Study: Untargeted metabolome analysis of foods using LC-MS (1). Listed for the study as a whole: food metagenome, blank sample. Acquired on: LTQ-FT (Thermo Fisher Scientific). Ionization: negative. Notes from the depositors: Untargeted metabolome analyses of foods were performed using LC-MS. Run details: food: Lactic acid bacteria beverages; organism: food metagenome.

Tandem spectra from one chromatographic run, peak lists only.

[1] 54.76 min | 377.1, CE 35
strong (>30%): 341.1
medium (5-30%): 203.0 215.0 303.1 316.2 329.2 331.2 333.3 359.1 360.1

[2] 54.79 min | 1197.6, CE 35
strong (>30%): 1179.6
medium (5-30%): 374.2 733.6 821.4 988.7 1032.5
weak (<5%): 489.5 715.5 822.4 1135.7

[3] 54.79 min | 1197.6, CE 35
strong (>30%): 1032.5 1179.6 1180.6
medium (5-30%): 374.2 733.5 821.5 822.5 988.6 989.7 1033.5

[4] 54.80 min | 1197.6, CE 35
strong (>30%): 1180.6 1181.7
medium (5-30%): 374.4 734.4 821.6 822.5 823.5 989.4 1033.5 1136.5

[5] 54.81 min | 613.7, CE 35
strong (>30%): 518.4 553.3 554.5 563.2 575.0 594.9 596.6 604.5
medium (5-30%): 414.1 478.8

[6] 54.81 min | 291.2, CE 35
strong (>30%): 273.2
medium (5-30%): 213.0 229.3 233.0 244.9 255.2
weak (<5%): 161.2 162.8 193.3 272.3

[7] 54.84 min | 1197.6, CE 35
strong (>30%): 1179.5
medium (5-30%): 374.4 489.4 733.5 821.5 822.4 988.5 1032.6
weak (<5%): 471.3 1135.4

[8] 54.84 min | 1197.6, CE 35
strong (>30%): 1179.6 1180.6
medium (5-30%): 374.3 489.4 733.5 821.5 822.5 988.5 1032.5 1033.5

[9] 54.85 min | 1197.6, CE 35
strong (>30%): 1180.5 1181.6
medium (5-30%): 734.3 821.4 822.5 823.5 989.2 1032.5 1033.5 1034.6

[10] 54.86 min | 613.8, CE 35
strong (>30%): 337.4 498.2 517.5 529.6 549.0 551.5 568.6 575.5 577.3 596.0

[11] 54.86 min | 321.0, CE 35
strong (>30%): 241.2
medium (5-30%): 275.0 285.2 303.3
weak (<5%): 109.3 223.0 231.1 237.1 277.2

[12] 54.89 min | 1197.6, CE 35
strong (>30%): 1180.6 1181.7
medium (5-30%): 392.3 733.4 734.4 822.5 823.5 989.7 1033.3 1034.5

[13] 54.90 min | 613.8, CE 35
strong (>30%): 405.5 442.3 445.1 454.2 541.1 553.0 563.3 567.3 575.8 595.0

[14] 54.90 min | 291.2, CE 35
strong (>30%): 273.1
medium (5-30%): 213.2 229.2 255.1
weak (<5%): 244.8 247.2

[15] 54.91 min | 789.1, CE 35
strong (>30%): 500.5 564.6 602.1 620.4 641.0 681.1 690.2 759.0 770.7
medium (5-30%): 703.8

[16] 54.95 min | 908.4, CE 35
strong (>30%): 537.4
medium (5-30%): 277.1 431.4 538.4 630.3 650.5 780.6 802.4
weak (<5%): 758.6 803.3

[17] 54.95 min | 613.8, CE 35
strong (>30%): 568.2 576.9 595.4 596.1
medium (5-30%): 478.9 515.1 523.0 539.0 575.7 605.7

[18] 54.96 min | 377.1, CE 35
strong (>30%): 341.2
medium (5-30%): 161.2 215.0 259.1 281.2 331.0 333.2 349.0 358.5 359.2

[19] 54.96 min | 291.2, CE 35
strong (>30%): 273.1
medium (5-30%): 213.2 229.2 255.2
weak (<5%): 179.3 233.2 244.9 246.9 275.2

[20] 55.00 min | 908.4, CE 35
strong (>30%): 537.3
medium (5-30%): 277.1 387.3 630.4 650.4 802.4 890.4
weak (<5%): 431.3 538.4 648.3

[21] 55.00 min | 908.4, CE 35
strong (>30%): 537.3 538.4
medium (5-30%): 277.2 431.4 630.4 631.3 650.4 651.5 802.5 803.6

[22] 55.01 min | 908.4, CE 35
strong (>30%): 537.3 538.5 539.5 631.5
medium (5-30%): 277.3 387.2 632.4 651.5 803.5 804.5

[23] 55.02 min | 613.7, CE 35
strong (>30%): 302.2 442.7 483.9 525.2 558.9 565.4 567.0 568.6 594.9 595.9

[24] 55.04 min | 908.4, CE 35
strong (>30%): 537.3
medium (5-30%): 277.2 387.3 431.3 630.4 650.4 802.5 890.5
weak (<5%): 780.4 797.6

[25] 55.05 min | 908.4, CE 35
strong (>30%): 537.3 538.4
medium (5-30%): 277.2 431.3 630.4 631.5 650.4 651.4 802.5 803.5

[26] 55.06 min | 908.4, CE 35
strong (>30%): 537.3 538.3
medium (5-30%): 277.2 539.4 630.5 631.4 650.6 651.5 803.4 804.4

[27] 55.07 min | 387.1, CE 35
strong (>30%): 341.2
medium (5-30%): 369.3
weak (<5%): 161.1 343.1 351.2

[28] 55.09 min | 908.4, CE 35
strong (>30%): 537.3
medium (5-30%): 277.2 387.3 431.3 538.4 630.3 631.5 650.4 651.4 802.4

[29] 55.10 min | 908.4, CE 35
strong (>30%): 537.3 538.4
medium (5-30%): 277.2 539.4 630.4 631.4 650.5 651.4 803.4 804.5

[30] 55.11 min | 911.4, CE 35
strong (>30%): 537.3 538.3 539.3 540.4
medium (5-30%): 277.3 631.4 632.5 651.3 652.5 804.5

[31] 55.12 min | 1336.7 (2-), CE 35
strong (>30%): 752.5 1121.3 1319.0 1997.7
medium (5-30%): 960.4 1130.2 1678.0 1805.9 1902.8 1903.8

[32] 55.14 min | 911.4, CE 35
strong (>30%): 538.3 539.3
medium (5-30%): 277.2 537.3 540.4 631.4 632.4 651.4 652.4 804.6

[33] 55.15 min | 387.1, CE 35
strong (>30%): 341.2
medium (5-30%): 351.2 368.5 369.3
weak (<5%): 342.9 345.0 372.7

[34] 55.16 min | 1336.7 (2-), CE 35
strong (>30%): 1318.8 1902.9
medium (5-30%): 752.7 960.5 1121.2 1129.9 1319.7 1677.9 1805.0 1805.9

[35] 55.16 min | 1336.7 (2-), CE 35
strong (>30%): 1121.9 1319.1 1319.9
medium (5-30%): 850.5 960.5 1130.2 1676.8 1678.0 1805.9 1903.9

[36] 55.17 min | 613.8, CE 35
strong (>30%): 526.9 577.3 596.0
medium (5-30%): 325.0 332.9 380.3 481.3 517.2 523.1 566.6

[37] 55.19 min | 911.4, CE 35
strong (>30%): 537.3 538.3 539.3
medium (5-30%): 277.3 540.4 631.5 632.4 651.5 652.6 804.5

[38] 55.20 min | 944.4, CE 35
strong (>30%): 717.5 907.8
medium (5-30%): 543.0

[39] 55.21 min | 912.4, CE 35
strong (>30%): 537.3 538.3 539.3 540.3
medium (5-30%): 277.5 633.4 651.8 652.7 805.4 868.4

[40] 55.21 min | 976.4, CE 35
strong (>30%): 892.7 893.9 908.4 930.8 947.0
medium (5-30%): 824.6 958.3 959.2

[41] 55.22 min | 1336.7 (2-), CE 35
strong (>30%): 1318.9 1980.4
medium (5-30%): 752.5 1121.4 1319.6 1676.9 1804.9 1805.9 1903.1 1904.1

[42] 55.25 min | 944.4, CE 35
strong (>30%): 764.4 870.7 922.4
medium (5-30%): 422.7

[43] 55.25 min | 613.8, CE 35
strong (>30%): 350.4 353.1 435.0 517.1 522.9 550.5 567.1 578.4 595.2
medium (5-30%): 569.1

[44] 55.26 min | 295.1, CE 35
strong (>30%): 160.9 249.1 277.1
medium (5-30%): 115.0 143.0 145.2 235.1 251.0 259.6 279.0

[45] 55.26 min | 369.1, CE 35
strong (>30%): 323.2
medium (5-30%): 275.3 280.9 289.1 333.5 341.3 351.2
weak (<5%): 309.3 350.3 359.5

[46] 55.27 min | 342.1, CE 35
strong (>30%): 119.1 142.9 180.1 296.1 323.3
medium (5-30%): 179.0 282.2 295.1 304.1 324.5

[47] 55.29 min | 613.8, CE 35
strong (>30%): 473.2 501.5 517.2 546.0 551.9 566.8 567.4 574.9 595.1 596.1

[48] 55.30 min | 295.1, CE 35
strong (>30%): 160.9 277.1
medium (5-30%): 101.0 112.9 126.9 132.9 175.0 205.0 249.1 251.1

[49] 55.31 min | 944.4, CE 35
strong (>30%): 644.3 852.1 879.1 898.3
medium (5-30%): 609.2 765.5 843.9 848.0 926.1 926.7

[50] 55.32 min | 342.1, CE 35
strong (>30%): 118.9 161.4 179.1 179.9 298.7 323.5
medium (5-30%): 113.8 296.0 304.2 324.4

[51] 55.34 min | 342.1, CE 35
strong (>30%): 179.0 180.0 297.8 323.3 324.2
medium (5-30%): 114.0 143.1 189.1 279.2 306.1

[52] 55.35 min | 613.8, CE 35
strong (>30%): 355.1 465.3 536.3 553.3 554.3 568.0 595.3 596.1
medium (5-30%): 559.3 584.6

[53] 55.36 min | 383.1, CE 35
strong (>30%): 293.1 323.2 341.2
medium (5-30%): 263.0 337.2 339.4 347.2 351.3 365.0 365.8

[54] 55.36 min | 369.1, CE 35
strong (>30%): 323.2 351.3
medium (5-30%): 289.2 301.0 325.0 350.2
weak (<5%): 275.2 279.1 333.1 341.3

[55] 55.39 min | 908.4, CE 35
strong (>30%): 537.3
medium (5-30%): 277.2 387.3 431.3 630.4 650.4 802.5 890.5
weak (<5%): 538.3 758.5

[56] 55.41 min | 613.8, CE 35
strong (>30%): 524.0 541.1 545.0 554.2 567.1 568.2 570.7 577.8 594.1 596.2

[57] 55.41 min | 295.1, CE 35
strong (>30%): 142.9 161.0 249.1 259.0 277.1
medium (5-30%): 169.1 217.2 259.7 279.2 280.2

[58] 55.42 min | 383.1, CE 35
strong (>30%): 323.2 341.2 365.0
medium (5-30%): 263.1 287.1 293.2 295.0 299.1 337.0 339.3

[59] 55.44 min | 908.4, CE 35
strong (>30%): 537.3
medium (5-30%): 277.1 431.3 538.4 630.4 650.5 802.6 890.6
weak (<5%): 387.3 484.5

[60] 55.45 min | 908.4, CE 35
strong (>30%): 537.3 538.3 650.4
medium (5-30%): 277.1 630.5 631.4 651.4 802.7 803.6 891.4

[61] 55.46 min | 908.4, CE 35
strong (>30%): 537.3 538.3
medium (5-30%): 431.3 539.3 622.5 630.4 631.5 651.7 652.5 891.6

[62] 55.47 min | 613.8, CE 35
strong (>30%): 518.2 526.9 566.9 577.3 595.3
medium (5-30%): 394.3 493.1 544.9 569.2 570.3

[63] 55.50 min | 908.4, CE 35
strong (>30%): 537.3
medium (5-30%): 277.2 387.3 431.4 538.4 630.5 650.5 802.6 890.4
weak (<5%): 797.5

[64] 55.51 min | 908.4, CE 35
strong (>30%): 537.3 538.4 630.5
medium (5-30%): 277.2 631.5 650.4 651.5 802.5 803.7 890.7

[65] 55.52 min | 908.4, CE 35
strong (>30%): 537.3 538.4 539.3 651.1
medium (5-30%): 277.3 387.1 432.4 631.4 760.0 891.5

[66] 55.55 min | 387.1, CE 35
strong (>30%): 341.2
medium (5-30%): 307.2 369.1
weak (<5%): 313.1 343.1 345.0 351.3

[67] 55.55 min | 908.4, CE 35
strong (>30%): 537.3 538.3
medium (5-30%): 630.3 631.5 650.4 651.5 803.6 891.5
weak (<5%): 466.3 525.5

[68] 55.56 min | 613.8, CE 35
strong (>30%): 517.3 521.8 539.2 550.3 554.0 567.2 569.1 577.3 583.6 596.1

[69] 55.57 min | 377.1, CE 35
strong (>30%): 341.2
medium (5-30%): 215.1 331.1 357.0 359.0 360.3
weak (<5%): 169.4 179.1 334.2 367.8

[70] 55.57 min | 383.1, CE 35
strong (>30%): 323.2 341.2
medium (5-30%): 263.2 293.1 322.1 337.3 339.3 347.1 348.2 364.8

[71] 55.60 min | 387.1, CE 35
strong (>30%): 341.2
medium (5-30%): 307.2 369.1
weak (<5%): 343.1 345.0 351.1 352.2

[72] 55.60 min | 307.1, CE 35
strong (>30%): 227.2
medium (5-30%): 243.1 263.0 289.2
weak (<5%): 175.1 216.9 245.3 271.0 288.4

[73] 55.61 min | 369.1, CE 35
strong (>30%): 323.2
medium (5-30%): 278.3 307.1 325.0 333.0 341.2 350.4 351.3
weak (<5%): 301.0 327.3

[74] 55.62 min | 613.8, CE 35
strong (>30%): 404.3 467.0 496.2 542.5 568.1 576.8 596.0
medium (5-30%): 386.5 567.4 595.2

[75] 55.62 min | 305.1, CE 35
strong (>30%): 209.0 286.3 287.2
medium (5-30%): 215.0 227.2 243.3 245.0 259.2 261.2 269.0

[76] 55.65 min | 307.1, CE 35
strong (>30%): 227.2
medium (5-30%): 243.1 289.2
weak (<5%): 175.0 193.0 210.9 217.0 245.3 263.2 265.1

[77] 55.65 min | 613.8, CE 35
strong (>30%): 498.1 525.4 533.1 559.0 567.3 570.1 578.3 580.5 595.3 598.6

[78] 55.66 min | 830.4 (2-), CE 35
strong (>30%): 808.5

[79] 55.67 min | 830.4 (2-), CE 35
strong (>30%): 808.5 809.1

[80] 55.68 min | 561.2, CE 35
strong (>30%): 301.2 514.9 525.1 543.0
medium (5-30%): 471.3 473.4 482.5 505.8 515.7 524.4

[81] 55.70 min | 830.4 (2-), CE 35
strong (>30%): 808.5
weak (<5%): 784.2

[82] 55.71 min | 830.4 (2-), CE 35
strong (>30%): 808.7

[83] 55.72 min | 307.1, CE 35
strong (>30%): 227.1
medium (5-30%): 217.1 243.2 288.3 289.1
weak (<5%): 261.1 263.4 269.1

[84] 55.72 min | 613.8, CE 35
strong (>30%): 394.4 506.5 559.4 567.2 568.9 570.3 577.7 595.3 596.9 605.1

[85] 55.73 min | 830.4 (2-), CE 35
strong (>30%): 808.9
medium (5-30%): 809.6

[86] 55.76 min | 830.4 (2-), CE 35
strong (>30%): 808.5 809.1

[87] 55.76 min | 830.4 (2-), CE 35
strong (>30%): 808.6

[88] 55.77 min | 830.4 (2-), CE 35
strong (>30%): 808.5 809.1

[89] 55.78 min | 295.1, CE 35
strong (>30%): 142.9 160.9 277.0 279.3
medium (5-30%): 112.8 139.0 231.2 235.1 251.1 266.9

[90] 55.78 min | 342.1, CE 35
strong (>30%): 178.9 306.1 323.4 324.6
medium (5-30%): 179.9 190.8 282.2 287.0 297.4 298.2

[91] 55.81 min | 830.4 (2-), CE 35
strong (>30%): 808.4 809.1

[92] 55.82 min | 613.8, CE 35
strong (>30%): 446.3 557.2 566.9 568.2 577.1 595.2 614.1
medium (5-30%): 548.9 559.6 593.8

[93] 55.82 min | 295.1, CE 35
strong (>30%): 235.1 249.1 277.2
medium (5-30%): 100.9 112.9 143.0 160.9 179.2 215.1 251.1

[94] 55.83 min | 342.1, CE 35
strong (>30%): 118.8 160.9 179.2 180.0 269.4 306.1 324.2
medium (5-30%): 113.1 143.0 233.8

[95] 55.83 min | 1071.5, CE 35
strong (>30%): 890.4
medium (5-30%): 519.2 630.2 647.5 700.4 752.0 813.6 965.8
weak (<5%): 632.6 648.7

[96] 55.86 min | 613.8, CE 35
strong (>30%): 235.8 271.3 309.1 490.5 549.0 566.8 568.3 569.2 587.0 595.2

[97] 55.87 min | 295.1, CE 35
strong (>30%): 112.9 160.9 235.1 277.2
medium (5-30%): 143.1 205.0 248.9 251.4 259.1 267.0

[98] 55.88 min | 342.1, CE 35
strong (>30%): 161.0 179.1 180.1 296.1 298.4 299.1 303.9 305.9 323.5 324.1

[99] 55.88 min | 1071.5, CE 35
strong (>30%): 890.4
medium (5-30%): 519.5 618.6 630.4 700.4 813.7 965.5
weak (<5%): 647.7 960.7

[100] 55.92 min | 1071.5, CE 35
strong (>30%): 890.5
medium (5-30%): 700.4
weak (<5%): 519.0 519.6 630.4 813.5 983.0

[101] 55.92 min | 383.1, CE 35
strong (>30%): 323.3 341.2
medium (5-30%): 203.0 263.0 293.2 337.3 347.0 353.1 365.1 365.8

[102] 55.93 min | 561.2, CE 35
strong (>30%): 471.1 514.5 525.2 538.5
medium (5-30%): 397.2 477.0 489.2 542.9 543.6 553.1

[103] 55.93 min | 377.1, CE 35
strong (>30%): 297.2 341.3
medium (5-30%): 161.0 215.1 298.5 331.2 333.2 340.7 348.4 358.9

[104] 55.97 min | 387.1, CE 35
strong (>30%): 341.2
medium (5-30%): 369.3
weak (<5%): 351.2

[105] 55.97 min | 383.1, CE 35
strong (>30%): 293.1 323.1 341.2 365.2
medium (5-30%): 263.1 304.3 315.3 336.5 337.3 339.1

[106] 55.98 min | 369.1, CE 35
strong (>30%): 323.2
medium (5-30%): 325.3 341.1 351.3
weak (<5%): 298.6 333.3 334.0 339.3 350.1

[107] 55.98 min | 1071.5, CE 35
strong (>30%): 890.5 891.5
medium (5-30%): 519.3 594.5 630.7 631.6 700.3 701.4 814.4 966.4

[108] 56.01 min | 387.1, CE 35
strong (>30%): 341.1
medium (5-30%): 369.1
weak (<5%): 344.9 357.5

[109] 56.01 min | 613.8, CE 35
strong (>30%): 378.1 406.8 532.8 558.9 561.9 567.2 572.2 595.9
medium (5-30%): 242.1 322.0

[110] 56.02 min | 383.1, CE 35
strong (>30%): 323.3 341.2
medium (5-30%): 293.1 337.2 364.5 365.3
weak (<5%): 172.9 281.3 347.2 348.2

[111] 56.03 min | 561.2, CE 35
strong (>30%): 419.0 515.0 542.8
medium (5-30%): 269.0 431.2 472.8 512.9 516.8 530.8 544.3

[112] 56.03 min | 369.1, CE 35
strong (>30%): 323.2 351.3
medium (5-30%): 325.3 341.1 350.3
weak (<5%): 127.1 179.9 257.2 279.3 310.9

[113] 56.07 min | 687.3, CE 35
strong (>30%): 641.1
medium (5-30%): 479.3
weak (<5%): 339.2 669.3 678.1

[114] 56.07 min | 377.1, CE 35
strong (>30%): 297.2
medium (5-30%): 298.1 341.1 359.2
weak (<5%): 331.1 332.8

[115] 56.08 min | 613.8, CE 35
strong (>30%): 331.0 370.1 536.0 567.4 594.9 595.9
medium (5-30%): 392.3 523.8 527.4 529.0

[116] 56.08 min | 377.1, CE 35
strong (>30%): 297.2
medium (5-30%): 298.2 341.1
weak (<5%): 331.3 358.4

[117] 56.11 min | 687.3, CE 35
strong (>30%): 641.2
medium (5-30%): 479.4
weak (<5%): 669.0 678.7

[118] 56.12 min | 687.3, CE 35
strong (>30%): 641.2 642.1
medium (5-30%): 479.5 480.4
weak (<5%): 670.2
